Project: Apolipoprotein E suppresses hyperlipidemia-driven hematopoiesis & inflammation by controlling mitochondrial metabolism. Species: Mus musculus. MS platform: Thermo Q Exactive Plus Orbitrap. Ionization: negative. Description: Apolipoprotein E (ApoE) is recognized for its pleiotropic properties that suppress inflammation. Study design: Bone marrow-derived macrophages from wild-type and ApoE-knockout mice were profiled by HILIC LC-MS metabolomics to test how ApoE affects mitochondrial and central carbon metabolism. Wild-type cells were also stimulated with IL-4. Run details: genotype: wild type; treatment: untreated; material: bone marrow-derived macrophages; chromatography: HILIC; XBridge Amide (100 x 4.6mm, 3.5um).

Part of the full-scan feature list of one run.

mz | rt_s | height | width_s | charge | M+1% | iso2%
140.9982 | 811 | 7.9e4 | 19 | - | - | -
319.0441 | 811 | 5.8e4 | 19 | - | - | -
213.0020 | 813 | 1.7e5 | 19 | - | - | -
235.0461 | 813 | 1.2e5 | 12 | - | - | -
191.0108 | 813 | 8.7e4 | 9 | - | - | -
384.0687 | 813 | 5.5e4 | 12 | - | - | -
302.0650 | 814 | 7.7e5 | 14 | 1 | 13 | -
111.0089 | 814 | 3.3e5 | 12 | - | - | -
273.0106 | 814 | 1.0e5 | 15 | - | - | -
173.0091 | 814 | 9.7e4 | 12 | - | - | -
273.0230 | 814 | 8.2e4 | 17 | - | - | -
231.0494 | 814 | 6.0e4 | 9 | - | - | -
356.9821 | 814 | 5.4e4 | 75 | - | - | -
274.1411 | 816 | 7.2e5 | 15 | 1 | 13 | -
132.9546 | 816 | 2.5e5 | 37 | - | - | -
296.1233 | 816 | 1.3e5 | 10 | - | - | -
141.0780 | 816 | 1.2e5 | 26 | - | - | -
184.0019 | 816 | 7.8e4 | 10 | - | - | -
295.0053 | 816 | 7.5e4 | 14 | - | - | -
217.0356 | 816 | 5.6e4 | 10 | - | - | -
247.0575 | 818 | 4.5e5 | 12 | 1 | 8 | -
141.0116 | 818 | 3.3e5 | 46 | - | - | -
154.9954 | 818 | 1.0e5 | 46 | - | - | -
119.0307 | 818 | 8.4e4 | 194 | - | - | -
269.0394 | 818 | 8.2e4 | 12 | - | - | -
229.0469 | 818 | 6.3e4 | 14 | - | - | -
336.0625 | 818 | 5.5e4 | 9 | - | - | -
78.9594 | 823 | 3.3e5 | 7 | - | - | -
141.0121 | 823 | 2.9e5 | 73 | - | - | -
140.8420 | 823 | 2.3e5 | 20 | - | - | -
402.9959 | 823 | 1.6e5 | 19 | - | - | -
125.9004 | 823 | 1.2e5 | 19 | - | - | -
307.1515 | 823 | 8.9e4 | 20 | - | - | -
119.0313 | 823 | 7.9e4 | 274 | - | - | -
530.1733 | 823 | 6.3e4 | 9 | - | - | -
259.0227 | 826 | 1.2e5 | 14 | - | - | -
122.0249 | 826 | 7.5e4 | 10 | - | - | -
135.0201 | 826 | 6.2e4 | 66 | - | - | -
324.0837 | 828 | 1.3e5 | 19 | - | - | -
323.0788 | 828 | 5.3e4 | 17 | - | - | -
218.0357 | 830 | 1.7e5 | 17 | - | - | -
122.9855 | 830 | 5.8e4 | 17 | - | - | -
60.0199 | 830 | 5.5e4 | 8 | - | - | -
168.0435 | 831 | 1.2e6 | 17 | 1 | 4 | -
141.1915 | 831 | 2.3e5 | 9 | - | - | -
304.5534 | 831 | 1.1e5 | 10 | - | - | -
220.0329 | 831 | 5.8e4 | 15 | - | - | -
196.9765 | 833 | 3.4e5 | 10 | - | - | -
140.6705 | 833 | 1.7e5 | 17 | - | - | -
158.9116 | 833 | 1.1e5 | 31 | - | - | -
610.1176 | 833 | 5.6e4 | 8 | - | - | -
340.0575 | 833 | 5.3e4 | 15 | - | - | -
141.0373 | 835 | 6.1e4 | 24 | - | - | -
140.9733 | 838 | 8.4e4 | 16 | - | - | -
604.0719 | 838 | 8.0e4 | 10 | - | - | -
125.9004 | 840 | 1.0e5 | 9 | - | - | -
140.9569 | 840 | 9.3e4 | 17 | - | - | -
140.8442 | 842 | 1.0e5 | 7 | - | - | -
254.9615 | 843 | 8.3e4 | 85 | - | - | -
140.6724 | 845 | 1.1e5 | 10 | - | - | -
125.9004 | 847 | 1.0e5 | 7 | - | - | -
141.3637 | 849 | 1.3e5 | 24 | - | - | -
141.0615 | 849 | 9.7e4 | 12 | - | - | -
310.9026 | 850 | 1.6e5 | 62 | - | - | -
597.1738 | 850 | 8.8e4 | 12 | - | - | -
174.9888 | 850 | 7.3e4 | 10 | - | - | -
203.0194 | 850 | 6.1e4 | 12 | - | - | -
125.9003 | 852 | 1.2e5 | 31 | - | - | -
141.0779 | 852 | 9.1e4 | 19 | - | - | -
261.0619 | 854 | 2.6e5 | 10 | - | - | -
154.8005 | 854 | 7.3e4 | 29 | - | - | -
298.0829 | 854 | 7.1e4 | 16 | - | - | -
370.8697 | 854 | 5.8e4 | 31 | - | - | -
140.8426 | 856 | 2.5e5 | 10 | - | - | -
118.8997 | 856 | 7.6e4 | 12 | - | - | -
88.9372 | 856 | 6.7e4 | 29 | - | - | -
76.9703 | 856 | 5.7e4 | 39 | - | - | -
425.0816 | 857 | 4.1e5 | 12 | 1 | 15 | -
141.3656 | 857 | 1.3e5 | 14 | - | - | -
158.9115 | 857 | 1.1e5 | 75 | - | - | -
447.0630 | 857 | 7.2e4 | 10 | - | - | -
134.8950 | 859 | 5.7e5 | 55 | - | - | -
289.0104 | 859 | 1.4e5 | 10 | - | - | -
579.0292 | 859 | 1.1e5 | 10 | - | - | -
300.0012 | 859 | 6.8e4 | 9 | - | - | -
402.0119 | 859 | 6.5e4 | 24 | - | - | -
310.9569 | 859 | 5.6e4 | 99 | - | - | -
328.9596 | 861 | 2.5e5 | 72 | - | - | -
395.5497 | 861 | 1.3e5 | 15 | - | - | -
330.9565 | 861 | 1.2e5 | 72 | - | - | -
346.8796 | 861 | 8.0e4 | 29 | - | - | -
366.8870 | 862 | 7.3e4 | 61 | - | - | -
286.9123 | 864 | 1.4e6 | 44 | - | - | -
364.8901 | 864 | 1.8e5 | 48 | - | - | -
140.9731 | 864 | 8.3e4 | 19 | - | - | -
136.8919 | 866 | 3.8e5 | 20 | - | - | -
272.8834 | 866 | 1.4e5 | 41 | - | - | -
350.4587 | 866 | 8.8e4 | 18 | - | - | -
140.9575 | 866 | 7.9e4 | 42 | - | - | -
175.0615 | 866 | 6.1e4 | 25 | - | - | -
565.9280 | 866 | 6.1e4 | 25 | - | - | -
236.9925 | 866 | 6.0e4 | 22 | - | - | -
208.9430 | 866 | 5.3e4 | 25 | - | - | -
252.4909 | 868 | 6.6e5 | 18 | - | - | -
233.0306 | 868 | 4.8e5 | 8 | - | - | -
189.0408 | 868 | 4.4e5 | 8 | - | - | -
247.0463 | 868 | 4.2e5 | 10 | 1 | 14 | -
301.4751 | 868 | 1.8e5 | 20 | - | - | -
245.0307 | 868 | 1.1e5 | 10 | - | - | -
173.0088 | 868 | 9.6e4 | 10 | 3 | 38 | -
294.4853 | 868 | 8.9e4 | 13 | - | - | -
219.0514 | 868 | 8.8e4 | 13 | - | - | -
252.9927 | 868 | 8.4e4 | 13 | - | - | -
235.9739 | 868 | 8.1e4 | 18 | - | - | -
235.0461 | 868 | 8.0e4 | 13 | - | - | -
283.0291 | 868 | 7.1e4 | 41 | - | - | -
201.0259 | 869 | 1.3e6 | 32 | 1 | 10 | -
426.0231 | 869 | 8.2e5 | 22 | 1 | 10 | -
78.9594 | 869 | 7.4e5 | 24 | - | - | -
263.4756 | 869 | 4.9e5 | 18 | 2 | 22 | -
175.0251 | 869 | 3.6e5 | 13 | - | - | -
111.0089 | 869 | 3.2e5 | 12 | - | - | -
163.0251 | 869 | 2.7e5 | 17 | - | - | -
205.0356 | 869 | 2.6e5 | 12 | - | - | -
295.0102 | 869 | 2.3e5 | 10 | - | - | -
587.9812 | 869 | 2.3e5 | 18 | 1 | 33 | 19
195.9061 | 869 | 2.0e5 | 20 | - | - | -
161.0094 | 869 | 1.9e5 | 13 | - | - | -
311.4696 | 869 | 1.7e5 | 18 | 2 | 36 | -
135.8950 | 869 | 1.6e5 | 20 | - | - | -
516.9738 | 869 | 1.5e5 | 13 | 2 | 42 | -
149.0094 | 869 | 1.3e5 | 15 | - | - | -
207.0300 | 869 | 1.2e5 | 7 | - | - | -
191.0291 | 869 | 9.3e4 | 12 | - | - | -
118.9990 | 869 | 9.2e4 | 15 | - | - | -
231.9788 | 869 | 6.4e4 | 15 | - | - | -
264.4745 | 869 | 6.4e4 | 18 | - | - | -
210.9395 | 869 | 6.3e4 | 25 | - | - | -
154.6029 | 869 | 5.3e4 | 71 | - | - | -
281.4639 | 869 | 5.3e4 | 17 | - | - | -
527.9709 | 871 | 6.8e5 | 22 | 1 | 12 | -
293.4862 | 871 | 5.0e5 | 17 | 2 | 25 | -
543.9447 | 871 | 2.2e5 | 27 | - | - | -
220.9712 | 871 | 1.3e5 | 30 | - | - | -
442.0179 | 871 | 1.1e5 | 17 | - | - | -
218.0067 | 871 | 1.0e5 | 42 | - | - | -
210.9389 | 871 | 8.2e4 | 34 | - | - | -
535.9551 | 871 | 8.1e4 | 22 | - | - | -
207.0150 | 871 | 7.9e4 | 12 | - | - | -
155.2027 | 871 | 7.1e4 | 29 | - | - | -
278.0111 | 871 | 6.4e4 | 29 | - | - | -
192.9117 | 871 | 5.6e4 | 29 | - | - | -
137.8921 | 871 | 5.5e4 | 17 | - | - | -
313.9315 | 871 | 5.3e4 | 34 | - | - | -
288.9093 | 873 | 5.1e5 | 59 | - | - | -
287.9118 | 873 | 2.0e5 | 42 | - | - | -
549.9528 | 873 | 8.8e4 | 27 | - | - | -
680.1061 | 873 | 8.2e4 | 20 | - | - | -
609.9648 | 873 | 7.2e4 | 15 | - | - | -
258.1825 | 873 | 6.2e4 | 20 | - | - | -
173.0968 | 873 | 6.1e4 | 22 | - | - | -
196.9035 | 873 | 5.8e4 | 25 | - | - | -
321.5087 | 873 | 5.4e4 | 13 | - | - | -
268.9016 | 874 | 1.8e5 | 54 | - | - | -
209.0813 | 874 | 1.4e5 | 27 | - | - | -
271.0818 | 874 | 1.1e5 | 22 | - | - | -
289.9088 | 874 | 8.2e4 | 37 | - | - | -
290.9061 | 874 | 5.5e4 | 42 | - | - | -
174.1020 | 876 | 1.2e5 | 22 | - | - | -
173.1124 | 876 | 6.2e4 | 20 | - | - | -
255.1078 | 878 | 3.0e5 | 25 | - | - | -
125.9004 | 878 | 9.8e4 | 32 | - | - | -
132.0861 | 879 | 9.0e4 | 27 | - | - | -
277.5695 | 879 | 7.3e4 | 13 | - | - | -
556.1474 | 879 | 6.8e4 | 12 | - | - | -
156.0782 | 879 | 6.2e4 | 22 | - | - | -
173.1109 | 879 | 5.9e4 | 17 | - | - | -
140.9584 | 881 | 5.8e4 | 10 | - | - | -
742.0731 | 883 | 1.9e5 | 10 | 1 | 28 | -
318.5125 | 888 | 9.6e4 | 10 | - | - | -
345.5581 | 889 | 5.6e4 | 10 | - | - | -
146.0957 | 891 | 9.5e4 | 25 | - | - | -
145.4610 | 891 | 5.7e4 | 23 | - | - | -
227.1016 | 893 | 5.3e5 | 23 | 1 | 9 | -
243.0755 | 893 | 1.7e5 | 22 | - | - | -
319.0641 | 893 | 1.2e5 | 17 | - | - | -
203.0569 | 893 | 9.3e4 | 34 | - | - | -
283.1334 | 893 | 7.0e4 | 22 | - | - | -
144.7381 | 893 | 5.5e4 | 17 | - | - | -
241.0865 | 894 | 3.8e5 | 25 | - | - | -
159.1141 | 894 | 1.1e5 | 27 | - | - | -
145.0925 | 894 | 1.1e5 | 25 | - | - | -
145.1033 | 894 | 7.3e4 | 25 | - | - | -
144.7368 | 896 | 5.9e4 | 18 | - | - | -
144.9160 | 896 | 5.4e4 | 27 | - | - | -
130.9575 | 899 | 1.3e6 | 8 | - | - | -
140.0121 | 899 | 1.2e6 | 81 | - | - | -
118.9989 | 899 | 1.3e5 | 8 | - | - | -
655.1122 | 899 | 1.1e5 | 13 | - | - | -
135.0302 | 899 | 9.7e4 | 52 | - | - | -
134.8949 | 901 | 1.2e6 | 8 | - | - | -
306.0665 | 901 | 7.3e5 | 7 | 2 | 21 | -
633.1305 | 901 | 5.8e5 | 10 | 1 | 22 | 11
112.0406 | 901 | 5.2e5 | 10 | - | - | -
111.0089 | 901 | 3.9e5 | 8 | - | - | -
190.0183 | 901 | 3.9e5 | 8 | - | - | -
136.8919 | 901 | 3.6e5 | 12 | - | - | -
88.9884 | 901 | 3.4e5 | 10 | - | - | -
175.0251 | 901 | 2.9e5 | 10 | - | - | -
205.0356 | 901 | 2.6e5 | 8 | - | - | -
163.0251 | 901 | 2.4e5 | 12 | - | - | -
67.9078 | 901 | 2.2e5 | 7 | - | - | -
316.0609 | 901 | 1.9e5 | 8 | 2 | 28 | -
149.0094 | 901 | 1.8e5 | 8 | - | - | -
135.8950 | 901 | 1.4e5 | 10 | - | - | -
145.0145 | 901 | 1.4e5 | 12 | - | - | -
263.0412 | 901 | 1.4e5 | 7 | - | - | -
189.0407 | 901 | 1.2e5 | 10 | - | - | -
67.9068 | 901 | 1.2e5 | 7 | - | - | -
161.0094 | 901 | 1.1e5 | 10 | - | - | -
155.2029 | 901 | 9.6e4 | 30 | - | - | -
219.0514 | 901 | 9.5e4 | 8 | - | - | -
267.0545 | 901 | 7.4e4 | 13 | - | - | -
145.2805 | 901 | 7.3e4 | 18 | - | - | -
60.0199 | 901 | 7.0e4 | 22 | - | - | -
235.0462 | 901 | 6.8e4 | 7 | - | - | -
174.0411 | 901 | 6.3e4 | 10 | - | - | -
132.9004 | 901 | 5.3e4 | 10 | - | - | -
327.0513 | 901 | 5.3e4 | 13 | - | - | -
649.1039 | 903 | 3.0e5 | 10 | 1 | 31 | 18
671.0861 | 903 | 9.5e4 | 13 | - | - | -
333.0289 | 903 | 7.1e4 | 12 | - | - | -
324.0435 | 903 | 5.9e4 | 12 | - | - | -
137.8922 | 903 | 5.4e4 | 10 | - | - | -
125.9004 | 904 | 1.0e5 | 19 | - | - | -
388.5421 | 904 | 9.4e4 | 12 | - | - | -
158.9256 | 904 | 8.3e4 | 15 | - | - | -
140.6715 | 908 | 1.1e5 | 68 | 3 | 29 | -
122.0249 | 909 | 9.2e4 | 81 | - | - | -
141.0247 | 909 | 7.3e4 | 67 | - | - | -
130.9575 | 918 | 1.2e6 | 9 | - | - | -
482.9621 | 918 | 8.1e5 | 14 | 1 | 10 | -
386.0960 | 918 | 7.1e5 | 10 | 2 | 35 | -
402.9960 | 918 | 4.8e5 | 15 | 1 | 9 | -
240.9774 | 918 | 2.8e5 | 14 | - | - | -
535.0848 | 918 | 2.5e5 | 8 | 1 | 13 | -
504.9441 | 918 | 1.5e5 | 14 | - | - | -
281.9727 | 918 | 1.3e5 | 14 | - | - | -
520.9176 | 918 | 8.2e4 | 15 | - | - | -
397.0871 | 918 | 7.5e4 | 8 | - | - | -
535.5863 | 918 | 7.3e4 | 10 | 2 | 45 | -
251.9619 | 918 | 7.1e4 | 15 | - | - | -
546.0755 | 918 | 6.9e4 | 7 | - | - | -
308.1550 | 918 | 6.3e4 | 21 | - | - | -
140.6724 | 918 | 5.7e4 | 9 | - | - | -
252.9993 | 921 | 1.6e5 | 12 | - | - | -
333.0836 | 921 | 7.0e4 | 14 | - | - | -
307.1516 | 925 | 4.6e5 | 19 | - | - | -
158.9117 | 925 | 1.0e5 | 36 | - | - | -
122.0249 | 925 | 8.7e4 | 21 | - | - | -
125.9001 | 933 | 9.8e4 | 24 | - | - | -
76.9704 | 933 | 6.1e4 | 24 | - | - | -
154.9954 | 935 | 1.1e5 | 68 | - | - | -
140.9719 | 935 | 6.8e4 | 142 | - | - | -
141.1917 | 937 | 1.9e5 | 10 | - | - | -
295.0260 | 937 | 5.4e4 | 121 | - | - | -
133.0145 | 939 | 1.3e6 | 40 | - | - | -
141.0117 | 939 | 1.5e5 | 28 | - | - | -
125.9004 | 942 | 1.1e5 | 29 | - | - | -
122.0249 | 946 | 7.6e4 | 16 | - | - | -
481.9782 | 947 | 2.3e5 | 12 | - | - | -
158.9119 | 947 | 1.0e5 | 38 | - | - | -
76.9703 | 947 | 7.5e4 | 9 | - | - | -
240.4852 | 947 | 6.9e4 | 9 | - | - | -
281.4808 | 947 | 6.3e4 | 17 | - | - | -
130.9575 | 949 | 1.1e6 | 95 | - | - | -
141.1915 | 949 | 2.1e5 | 7 | - | - | -
155.2029 | 949 | 1.2e5 | 7 | - | - | -
402.0120 | 949 | 1.1e5 | 10 | - | - | -
119.1703 | 949 | 9.1e4 | 12 | - | - | -
334.9960 | 956 | 2.4e5 | 14 | - | - | -
125.9004 | 958 | 1.1e5 | 22 | - | - | -
141.0633 | 958 | 5.7e4 | 52 | - | - | -
154.9957 | 959 | 1.1e5 | 48 | - | - | -
122.0249 | 959 | 8.7e4 | 19 | - | - | -
236.9532 | 961 | 1.6e5 | 158 | - | - | -
141.3654 | 961 | 6.8e4 | 21 | - | - | -
338.9896 | 963 | 1.2e5 | 45 | - | - | -
521.9839 | 966 | 2.6e5 | 14 | 1 | 18 | -
116.9288 | 968 | 8.9e5 | 135 | - | - | -
442.0182 | 968 | 1.3e5 | 14 | - | - | -
301.4839 | 968 | 8.5e4 | 14 | - | - | -
598.1842 | 971 | 7.9e4 | 9 | - | - | -
122.0249 | 973 | 8.3e4 | 12 | - | - | -
125.9003 | 973 | 8.1e4 | 12 | - | - | -
141.0116 | 975 | 1.4e5 | 73 | - | - | -
60.0199 | 978 | 5.9e4 | 12 | - | - | -
133.0145 | 984 | 1.2e6 | 66 | - | - | -
134.8950 | 984 | 7.1e5 | 23 | - | - | -
158.9116 | 984 | 1.1e5 | 35 | - | - | -
125.9003 | 984 | 1.1e5 | 10 | - | - | -
370.8697 | 984 | 1.0e5 | 99 | - | - | -
140.9731 | 984 | 5.5e4 | 42 | - | - | -
122.0249 | 989 | 8.4e4 | 26 | - | - | -
544.6805 | 990 | 9.7e4 | 16 | 2 | 46 | -
574.6931 | 990 | 6.7e4 | 9 | - | - | -
323.1467 | 994 | 1.2e5 | 23 | - | - | -
125.9002 | 994 | 1.2e5 | 24 | - | - | -
154.9957 | 994 | 1.1e5 | 28 | - | - | -
134.8949 | 996 | 7.7e5 | 12 | - | - | -
141.1915 | 996 | 1.3e5 | 16 | - | - | -
158.9118 | 996 | 9.2e4 | 21 | - | - | -
310.9570 | 996 | 7.6e4 | 109 | - | - | -
336.8991 | 998 | 9.6e4 | 121 | - | - | -
278.0107 | 998 | 5.5e4 | 26 | - | - | -
140.6718 | 1004 | 6.8e4 | 26 | - | - | -
60.0199 | 1006 | 6.6e4 | 10 | - | - | -
141.0120 | 1008 | 1.2e5 | 24 | - | - | -
76.9703 | 1011 | 6.3e4 | 68 | - | - | -
198.9089 | 1013 | 8.7e4 | 12 | - | - | -
158.9118 | 1015 | 1.2e5 | 9 | - | - | -
125.9002 | 1015 | 1.1e5 | 23 | - | - | -
292.8918 | 1017 | 8.5e4 | 81 | - | - | -
334.9391 | 1018 | 5.6e4 | 42 | - | - | -
311.9021 | 1020 | 7.0e4 | 114 | - | - | -
310.9026 | 1022 | 2.9e5 | 112 | - | - | -
141.0115 | 1022 | 1.3e5 | 70 | - | - | -
140.8420 | 1022 | 9.7e4 | 17 | - | - | -
130.9575 | 1023 | 1.0e6 | 17 | - | - | -
116.9288 | 1023 | 8.6e5 | 104 | - | - | -
141.3642 | 1023 | 7.0e4 | 70 | - | - | -
140.8441 | 1023 | 6.7e4 | 16 | - | - | -
134.8949 | 1025 | 8.5e5 | 38 | - | - | -
158.9118 | 1027 | 9.2e4 | 17 | - | - | -
125.9003 | 1029 | 1.3e5 | 21 | - | - | -
122.0249 | 1029 | 7.9e4 | 9 | - | - | -
140.6702 | 1029 | 7.6e4 | 33 | - | - | -
154.6027 | 1029 | 6.1e4 | 43 | - | - | -
278.0007 | 1030 | 8.7e4 | 36 | - | - | -
65.0146 | 1034 | 9.8e5 | 9 | - | - | -
344.0757 | 1036 | 6.3e4 | 49 | - | - | -
300.0682 | 1037 | 1.9e5 | 54 | - | - | -
342.0788 | 1037 | 1.6e5 | 52 | - | - | -
313.0522 | 1037 | 7.6e4 | 51 | - | - | -
314.0837 | 1037 | 7.5e4 | 44 | - | - | -
625.7106 | 1037 | 5.5e4 | 12 | - | - | -
327.0679 | 1039 | 1.4e5 | 52 | - | - | -
158.9114 | 1039 | 1.0e5 | 14 | - | - | -
130.9575 | 1041 | 1.2e6 | 14 | - | - | -
76.9703 | 1041 | 7.7e4 | 56 | - | - | -
399.1080 | 1043 | 5.5e4 | 47 | - | - | -
65.0146 | 1044 | 9.4e5 | 24 | - | - | -
266.0793 | 1044 | 2.6e5 | 30 | - | - | -
271.0413 | 1044 | 2.3e5 | 47 | - | - | -
295.0860 | 1044 | 1.5e5 | 40 | - | - | -
259.0413 | 1044 | 1.4e5 | 52 | - | - | -
309.1017 | 1044 | 1.2e5 | 39 | - | - | -
243.0463 | 1044 | 1.0e5 | 33 | - | - | -
303.0675 | 1044 | 8.6e4 | 56 | - | - | -
302.0652 | 1044 | 8.4e4 | 56 | - | - | -
351.1126 | 1044 | 7.4e4 | 33 | - | - | -
280.0080 | 1044 | 7.2e4 | 35 | - | - | -
96.9762 | 1046 | 4.6e5 | 37 | - | - | -
221.0310 | 1046 | 2.0e5 | 26 | - | - | -
198.9908 | 1046 | 1.8e5 | 31 | - | - | -
154.9955 | 1046 | 1.3e5 | 49 | - | - | -
343.0530 | 1046 | 1.3e5 | 30 | - | - | -
122.0249 | 1046 | 1.0e5 | 19 | - | - | -
192.9677 | 1046 | 9.4e4 | 26 | - | - | -
134.9502 | 1046 | 9.2e4 | 28 | - | - | -
283.0858 | 1046 | 6.4e4 | 33 | - | - | -
190.9707 | 1048 | 1.4e5 | 26 | - | - | -
267.0719 | 1048 | 1.0e5 | 33 | - | - | -
119.0311 | 1048 | 7.6e4 | 56 | - | - | -
297.1017 | 1048 | 6.8e4 | 28 | - | - | -
273.0569 | 1050 | 1.6e5 | 44 | - | - | -
278.0111 | 1050 | 9.1e4 | 42 | - | - | -
315.0678 | 1050 | 7.3e4 | 40 | - | - | -
275.0535 | 1050 | 5.6e4 | 33 | - | - | -
61.0204 | 1051 | 5.7e4 | 40 | - | - | -
400.1020 | 1057 | 8.6e4 | 51 | - | - | -
155.4020 | 1057 | 5.4e4 | 75 | - | - | -
398.1053 | 1058 | 2.5e5 | 47 | - | - | -
357.0786 | 1058 | 6.2e4 | 49 | - | - | -
328.0628 | 1060 | 9.3e4 | 52 | - | - | -
122.0249 | 1062 | 8.7e4 | 14 | - | - | -
133.0526 | 1065 | 1.5e5 | 73 | - | - | -
158.9120 | 1069 | 1.3e5 | 28 | - | - | -
130.9575 | 1071 | 1.0e6 | 24 | - | - | -
134.8949 | 1071 | 9.3e5 | 19 | - | - | -
125.9003 | 1072 | 1.3e5 | 23 | - | - | -
133.0145 | 1083 | 8.6e5 | 36 | - | - | -
158.9119 | 1083 | 1.1e5 | 28 | - | - | -
122.0249 | 1083 | 9.2e4 | 21 | - | - | -
125.9003 | 1086 | 1.3e5 | 33 | - | - | -
130.9575 | 1088 | 1.0e6 | 7 | - | - | -
154.9957 | 1093 | 1.3e5 | 80 | - | - | -
130.9575 | 1097 | 1.1e6 | 12 | - | - | -
141.0115 | 1100 | 1.2e5 | 40 | - | - | -
122.0248 | 1100 | 1.0e5 | 7 | - | - | -
140.8443 | 1100 | 6.5e4 | 28 | - | - | -
154.8029 | 1100 | 5.4e4 | 28 | - | - | -
130.9575 | 1107 | 1.1e6 | 10 | - | - | -
94.9807 | 1109 | 1.1e6 | 12 | - | - | -
158.9119 | 1109 | 1.3e5 | 28 | - | - | -
76.9703 | 1116 | 8.5e4 | 50 | - | - | -
154.9961 | 1119 | 1.3e5 | 55 | - | - | -
122.0249 | 1119 | 1.1e5 | 19 | - | - | -
141.0127 | 1119 | 8.3e4 | 14 | - | - | -
94.9807 | 1121 | 1.1e6 | 10 | - | - | -
210.9393 | 1121 | 7.9e4 | 28 | - | - | -
122.0248 | 1128 | 1.0e5 | 10 | - | - | -
